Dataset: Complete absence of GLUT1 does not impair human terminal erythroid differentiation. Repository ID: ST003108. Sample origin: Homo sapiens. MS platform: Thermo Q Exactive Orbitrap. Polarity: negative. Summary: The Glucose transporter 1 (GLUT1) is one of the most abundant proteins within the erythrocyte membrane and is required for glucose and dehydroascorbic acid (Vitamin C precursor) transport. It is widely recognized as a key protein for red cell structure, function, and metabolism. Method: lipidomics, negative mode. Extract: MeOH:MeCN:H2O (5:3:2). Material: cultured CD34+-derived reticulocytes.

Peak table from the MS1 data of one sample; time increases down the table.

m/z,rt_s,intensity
309.171,194,4.0e4
870.548,194,3.6e4
515.214,195,1.9e5
793.558,195,4.7e4
285.207,195,4.4e4
850.561,196,1.7e5
920.568,196,1.5e5
589.233,196,1.3e5
800.549,196,1.2e5
896.564,196,1.1e5
580.539,196,3.3e4
938.548,196,1.7e5
453.395,196,1.7e5
791.517,196,1.3e5
299.150,196,3.7e4
846.558,197,1.6e5
297.047,197,1.6e5
818.495,197,8.4e4
673.482,197,5.7e4
520.392,197,3.8e4
713.560,198,1.7e5
166.086,198,1.5e5
230.139,198,1.5e5
593.122,198,1.4e5
221.154,198,7.0e4
157.097,198,6.3e4
539.325,198,5.8e4
311.223,198,4.7e4
223.145,198,4.0e4
798.565,199,1.6e5
757.294,199,1.1e5
1206.755,199,1.1e5
365.164,199,1.1e5
173.044,199,9.2e4
605.446,199,8.4e4
677.609,199,8.2e4
241.108,199,7.5e4
743.140,199,6.4e4
229.144,199,6.4e4
165.018,199,5.7e4
257.139,199,5.4e4
211.928,199,4.5e4
306.200,199,1.1e5
467.411,199,1.0e5
170.118,199,9.8e4
269.151,199,9.5e4
726.504,199,9.4e4
208.950,199,9.4e4
140.071,199,8.2e4
625.399,199,7.1e4
425.185,199,7.0e4
267.066,199,6.2e4
228.160,199,5.9e4
229.108,199,5.3e4
339.290,199,5.2e4
209.129,199,5.0e4
387.202,199,4.9e4
287.114,199,4.4e4
257.103,199,4.4e4
271.118,199,4.4e4
409.405,201,1.3e5
303.233,201,8.6e4
154.086,201,8.2e4
182.081,201,6.3e4
329.161,201,5.1e4
548.425,202,1.6e5
365.218,202,1.5e5
895.582,202,9.3e4
475.383,202,7.6e4
168.102,202,4.4e4
135.893,202,4.3e4
865.645,202,1.7e5
621.582,202,1.2e5
875.596,202,1.1e5
879.589,202,9.0e4
423.421,202,7.9e4
536.407,202,7.0e4
1026.164,202,5.3e4
595.374,202,5.1e4
754.533,204,1.4e5
519.391,204,1.3e5
215.092,204,9.1e4
481.426,204,7.8e4
283.166,204,7.6e4
461.349,204,4.7e4
241.056,204,3.9e4
215.128,204,3.7e4
312.006,205,8.1e4
965.195,205,7.5e4
259.119,205,6.9e4
240.059,205,5.0e4
290.969,206,1.8e5
897.596,206,1.2e5
224.027,206,1.1e5
771.574,206,1.0e5
671.545,206,9.3e4
339.119,206,7.1e4
760.528,206,6.6e4
181.097,206,5.3e4
307.194,206,5.1e4
